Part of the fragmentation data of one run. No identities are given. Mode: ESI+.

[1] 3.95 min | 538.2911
faint (up to 8%): 89.0594, 133.0860, 144.0746, 149.0616, 166.0890, 177.1119, 221.1373, 230.0700, 233.0710, 240.1067, 251.0813, 263.0770, 265.1078, 277.0963, 285.1004, 301.0993, 317.0905, 325.1232, 326.1288, 333.1623, 337.0990, 338.0973, 409.0883, 477.2424, 535.7873, 536.2852
moderate (8 to 33%): 535.2834
intense (over 33%): 538.2914

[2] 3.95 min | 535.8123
faint (up to 8%): 295.0826
moderate (8 to 33%): 87.0453, 102.0671, 144.0756, 155.0968, 157.1033, 166.0876, 188.1008, 218.1013, 221.1381, 233.0797, 267.0497, 277.0976, 284.1350, 311.0808, 323.1376, 323.1759, 326.1311, 333.0610, 337.0979, 347.1643, 365.1294, 533.2847, 534.2815
intense (over 33%): 89.0577, 133.0853, 177.1116, 325.1207

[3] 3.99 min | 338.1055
moderate (8 to 33%): 149.0572, 163.0748, 247.0832, 335.1796
intense (over 33%): 105.0331, 178.9999, 197.0107, 215.0206, 338.1086

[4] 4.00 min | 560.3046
faint (up to 8%): 89.0579, 102.0677, 120.0447, 124.0809, 144.0773, 149.0578, 155.1018, 166.0890, 177.1116, 188.1073, 221.1356, 233.0707, 247.0883, 261.1066, 277.0933, 335.1799, 338.1022, 347.1406, 349.1636, 349.1957, 350.1638, 351.1753, 557.7956, 558.2982
moderate (8 to 33%): 133.0845, 337.1013, 557.2932
intense (over 33%): 560.3043

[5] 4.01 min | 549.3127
faint (up to 8%): 133.0843
moderate (8 to 33%): 233.0766, 338.1045
intense (over 33%): 337.1018

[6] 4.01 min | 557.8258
faint (up to 8%): 278.1060, 335.1810, 357.1328, 371.0809
moderate (8 to 33%): 80.0527, 102.0655, 124.0792, 144.0762, 146.0954, 149.0601, 155.1006, 177.1106, 221.1391, 233.0733, 247.0803, 259.0827, 261.1025, 277.0942, 337.1006, 347.1379, 347.1823, 349.1559, 349.1900, 351.1781, 555.1823, 556.1906
intense (over 33%): 89.0584, 133.0850

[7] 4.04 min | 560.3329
moderate (8 to 33%): 80.0538, 102.0651, 124.0788, 149.0569, 161.0611, 233.0812, 241.0712, 247.0834, 249.1460, 261.1129, 277.0941, 285.0615, 335.1433, 338.1120, 347.1777, 349.1527, 350.1959, 351.1673, 371.0841, 557.2961, 557.7965, 558.2850
intense (over 33%): 89.0581, 133.0847, 177.1122, 337.1012, 349.1957

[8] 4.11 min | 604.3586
moderate (8 to 33%): 124.0788, 134.0848, 144.0735, 146.0922, 149.0569, 155.0965, 166.0939, 177.1112, 188.1032, 233.0714, 261.1086, 289.0944, 289.1363, 293.1309, 391.1706, 393.2036, 397.1563, 409.0447, 601.3251, 601.8190, 602.3137
intense (over 33%): 89.0589, 102.0667, 133.0849, 337.1061, 365.1337

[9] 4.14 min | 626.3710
faint (up to 8%): 133.0839, 622.0179
moderate (8 to 33%): 541.0025, 624.0278
intense (over 33%): 623.0255

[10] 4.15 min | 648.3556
faint (up to 8%): 133.0851
moderate (8 to 33%): 338.1055, 648.3563
intense (over 33%): 337.1022

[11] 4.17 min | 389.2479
faint (up to 8%): 105.0328, 107.0491, 167.0662, 189.1146, 215.0199, 227.1254, 233.0796, 245.1386, 249.0907, 277.0842, 286.0663, 331.2074, 333.1714, 337.1048, 373.1959, 387.1995
intense (over 33%): 389.2474

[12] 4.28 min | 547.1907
moderate (8 to 33%): 233.0752, 338.1051
intense (over 33%): 337.1017

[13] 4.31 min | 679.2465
faint (up to 8%): 351.2124, 365.1795, 367.1349
moderate (8 to 33%): 335.1779, 338.1061, 366.1357
intense (over 33%): 337.1011, 365.1329

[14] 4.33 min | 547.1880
faint (up to 8%): 335.1800, 339.1082
moderate (8 to 33%): 233.0760, 338.1057
intense (over 33%): 337.1012

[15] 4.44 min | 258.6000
faint (up to 8%): 160.9889
moderate (8 to 33%): 106.0358, 178.9999, 197.0114, 215.0199
intense (over 33%): 105.0325, 163.0730

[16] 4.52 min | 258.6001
faint (up to 8%): 95.0484, 164.0773, 198.0123, 216.0230, 233.0292
moderate (8 to 33%): 106.0355, 160.9894, 178.9995
intense (over 33%): 105.0322, 163.0736, 197.0103, 215.0204

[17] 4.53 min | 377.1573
faint (up to 8%): 191.0577, 209.0664, 259.0997
moderate (8 to 33%): 105.0323, 178.9995, 197.0100, 215.0207, 295.0822, 313.0920
intense (over 33%): 258.0985

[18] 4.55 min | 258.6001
faint (up to 8%): 95.0484, 164.0768, 211.0232, 216.0187, 233.0318
moderate (8 to 33%): 106.0354, 160.9894, 178.9993
intense (over 33%): 105.0320, 163.0738, 197.0101, 215.0210

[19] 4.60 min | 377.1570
faint (up to 8%): 145.0683, 160.9886, 216.0240, 233.0296, 255.0503, 277.0715, 296.0847
moderate (8 to 33%): 105.0320, 179.0002, 191.0564, 197.0807, 206.0851, 209.0661, 313.0927
intense (over 33%): 197.0101, 215.0205, 258.0978, 295.0812

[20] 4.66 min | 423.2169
moderate (8 to 33%): 105.0322, 125.0941, 152.9931, 166.0558, 178.9990, 180.9881, 197.0082, 197.0784, 206.0865, 209.0651, 217.1421, 227.1271, 245.1103, 245.1335, 247.0808, 269.1060, 287.1118, 304.1540, 313.0922, 387.2050, 400.1122, 417.1175, 421.2237, 421.2457
intense (over 33%): 215.0207, 258.0981, 295.0833, 399.1058

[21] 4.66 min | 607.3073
faint (up to 8%): 261.1082, 269.1023
moderate (8 to 33%): 287.1131, 351.1775, 365.1317, 366.1349, 370.1936, 388.2046, 607.3051
intense (over 33%): 369.1901, 387.2006

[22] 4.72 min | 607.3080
faint (up to 8%): 247.0832, 262.1087, 287.1134, 353.2284, 367.1833, 385.1838, 389.2063
moderate (8 to 33%): 261.1099, 269.1028, 351.1809, 365.1343, 366.1340, 367.1349, 370.1930, 388.2032, 607.3091
intense (over 33%): 369.1906, 387.2014

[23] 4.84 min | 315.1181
faint (up to 8%): 153.0699, 210.0612, 253.0822
moderate (8 to 33%): 105.0322, 150.0618, 209.0568
intense (over 33%): 149.0578

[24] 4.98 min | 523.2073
faint (up to 8%): 183.1178, 215.0184, 261.1413, 284.1331, 285.0606, 285.0948, 321.1644, 331.0573, 465.2000
moderate (8 to 33%): 117.0666, 143.0865, 151.1080, 197.0087, 201.1258, 223.1005, 261.1033, 267.0502, 283.1282, 313.0973, 343.1509, 404.1704, 464.1902, 520.3091, 521.2563, 521.3121
intense (over 33%): 403.1706, 463.1870, 523.2095

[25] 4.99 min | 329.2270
faint (up to 8%): 107.0832, 109.0631, 109.1007, 121.0980, 125.0927, 140.0130, 149.0951, 151.1090, 155.1065, 157.1161, 173.1136, 275.1993
moderate (8 to 33%): 105.0327, 139.1106, 211.1305, 293.2056
intense (over 33%): 149.0573

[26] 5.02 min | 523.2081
faint (up to 8%): 105.0690, 135.0788, 144.0831, 159.1161, 202.1310, 203.1276, 285.0596, 344.1506, 385.1924, 465.1947, 520.3318
moderate (8 to 33%): 117.0673, 143.0826, 201.1243, 223.1049, 261.1023, 261.1469, 283.1224, 313.0884, 331.0549, 343.1500, 404.1708, 464.1883, 520.2828, 521.3062
intense (over 33%): 403.1657, 463.1879, 523.2051

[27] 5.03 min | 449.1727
faint (up to 8%): 97.1002, 105.0332, 121.1005, 125.0939, 139.1083, 149.0592, 171.1008, 189.1059, 197.0093, 203.1270, 215.0192, 227.1253, 233.0809, 241.1437, 245.1380, 247.0799, 249.0917, 259.1480, 261.1065, 333.0458, 334.0930, 335.0945, 429.2433, 447.2292
moderate (8 to 33%): 333.0896
intense (over 33%): 449.1731

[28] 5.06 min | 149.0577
moderate (8 to 33%): 77.0378, 95.0484, 106.0388, 149.0590
intense (over 33%): 105.0336

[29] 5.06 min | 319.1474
faint (up to 8%): 105.0330, 215.0152
moderate (8 to 33%): 149.0566, 150.0576, 197.0090, 197.1132
intense (over 33%): 319.1479

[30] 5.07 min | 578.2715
faint (up to 8%): 159.1144, 183.1140, 261.1448, 366.1364, 403.1671
moderate (8 to 33%): 143.0829, 201.1255, 262.1116, 338.1031, 365.1351, 463.1884, 523.2098
intense (over 33%): 261.1069, 337.1000

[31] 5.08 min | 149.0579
faint (up to 8%): 96.0524
moderate (8 to 33%): 77.0366, 95.0478, 106.0335, 149.0579
intense (over 33%): 105.0335

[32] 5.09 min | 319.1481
faint (up to 8%): 106.0337, 151.0586, 197.0118, 215.0209
moderate (8 to 33%): 149.0569, 150.0609, 197.1124
intense (over 33%): 319.1472

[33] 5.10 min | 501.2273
faint (up to 8%): 143.0840, 201.1230, 227.1221, 233.0759
moderate (8 to 33%): 262.1098
intense (over 33%): 261.1059

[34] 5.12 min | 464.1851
faint (up to 8%): 150.0270, 233.0751, 277.0696
moderate (8 to 33%): 105.0320, 149.0214, 150.0623, 193.0827
intense (over 33%): 149.0581

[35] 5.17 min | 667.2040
faint (up to 8%): 351.2081, 353.2213
moderate (8 to 33%): 338.1064, 354.0978
intense (over 33%): 337.1009, 353.0948

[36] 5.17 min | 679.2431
faint (up to 8%): 351.2030, 354.1000, 367.1364, 677.3569
moderate (8 to 33%): 338.1044, 366.1329
intense (over 33%): 337.0998, 353.0952, 365.1306

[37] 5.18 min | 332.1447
faint (up to 8%): 150.0620
moderate (8 to 33%): 105.0319, 121.0260, 165.0513
intense (over 33%): 149.0576

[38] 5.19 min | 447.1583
faint (up to 8%): 125.0948, 163.0740, 179.0007, 189.1116, 197.0077, 215.0179, 233.0731, 241.1389, 285.0582, 337.0204, 429.2571, 447.1526
moderate (8 to 33%): 105.0314, 149.0233, 150.0597, 227.1290, 229.0650, 327.1346, 445.2666
intense (over 33%): 149.0578

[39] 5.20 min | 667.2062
faint (up to 8%): 335.1783, 609.2394
moderate (8 to 33%): 338.1033, 354.0982
intense (over 33%): 337.0995, 353.0946

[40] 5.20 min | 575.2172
faint (up to 8%): 262.1093
moderate (8 to 33%): 338.1048, 365.1310
intense (over 33%): 261.1058, 337.1003

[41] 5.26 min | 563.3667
faint (up to 8%): 165.0877, 201.1245, 213.1083, 227.1262, 233.0747, 251.1218, 261.1046, 323.0809, 323.1799, 325.1724, 329.1742, 337.1046, 351.1795, 353.0956, 353.1949, 369.1902, 371.1697, 561.3304
intense (over 33%): 563.3680

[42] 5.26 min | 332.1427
faint (up to 8%): 125.0946, 166.0552
moderate (8 to 33%): 105.0324, 121.0263, 150.0608, 165.0518
intense (over 33%): 149.0569

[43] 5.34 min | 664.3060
faint (up to 8%): 183.1079, 274.2687
moderate (8 to 33%): 141.0662, 143.0831, 147.0760, 185.1299, 209.1279, 228.1427, 245.1501, 347.1795, 349.1919, 351.2107, 353.0987, 353.1867, 365.1302, 369.1585, 407.1862, 409.1609, 429.1851, 467.2198, 489.2042, 527.2335
intense (over 33%): 169.1001, 227.1397, 287.1607, 337.0999, 549.2224, 609.2428

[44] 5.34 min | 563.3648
faint (up to 8%): 149.0585, 201.1243, 227.1303, 233.0735, 251.1207, 261.1078, 337.0995, 337.2371, 345.1968, 351.1723, 353.1018, 353.1937, 371.1644, 371.2028, 385.3015, 447.2686
moderate (8 to 33%): 561.3304
intense (over 33%): 563.3682

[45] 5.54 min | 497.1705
faint (up to 8%): 105.0323, 149.0534, 165.0873, 215.0207, 262.1060, 267.0535, 303.0245, 495.1883
moderate (8 to 33%): 233.0760, 277.0616, 285.0627, 381.0893, 495.2543
intense (over 33%): 261.1082, 497.1729

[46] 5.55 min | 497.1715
faint (up to 8%): 105.0329, 149.0586, 215.0190, 233.0777, 239.1634, 262.1080, 285.0639, 285.1105, 495.1649, 495.2846
moderate (8 to 33%): 277.0634, 381.0911
intense (over 33%): 261.1061, 497.1706

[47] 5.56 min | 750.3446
faint (up to 8%): 95.0463, 143.0833, 167.0841, 169.0983, 173.0934, 209.1302, 211.1489, 254.1616, 271.1707, 314.1763, 331.1878, 379.1155, 395.1789, 405.2146, 409.2556, 433.2191, 636.2628
moderate (8 to 33%): 195.1136, 373.1950, 455.2009, 493.2336, 515.2170, 575.2372, 696.2852
intense (over 33%): 253.1537, 313.1750, 635.2582, 695.2766

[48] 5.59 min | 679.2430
faint (up to 8%): 677.3757
moderate (8 to 33%): 338.1016, 366.1325
intense (over 33%): 337.0989, 365.1313

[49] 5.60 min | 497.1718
faint (up to 8%): 105.0315, 109.0641, 133.0842, 149.0543, 157.0822, 215.0200, 257.1045, 262.1099, 267.0498, 277.0528, 285.0599, 305.0920, 382.0971, 495.2532, 495.2874
moderate (8 to 33%): 233.0751, 261.1053, 381.0895
intense (over 33%): 497.1705

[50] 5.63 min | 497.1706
faint (up to 8%): 157.0822, 165.0906, 215.0233, 234.0792, 262.1100, 267.0521, 285.0602, 305.0928, 382.0922
moderate (8 to 33%): 233.0748, 261.1052, 381.0885
intense (over 33%): 497.1698

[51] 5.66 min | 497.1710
faint (up to 8%): 105.0316, 157.0810, 234.0760, 261.1062, 262.1095, 277.0641, 305.0946, 382.0919
moderate (8 to 33%): 233.0751, 381.0888
intense (over 33%): 497.1708

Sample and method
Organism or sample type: Homo sapiens
MS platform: maXis
Preparation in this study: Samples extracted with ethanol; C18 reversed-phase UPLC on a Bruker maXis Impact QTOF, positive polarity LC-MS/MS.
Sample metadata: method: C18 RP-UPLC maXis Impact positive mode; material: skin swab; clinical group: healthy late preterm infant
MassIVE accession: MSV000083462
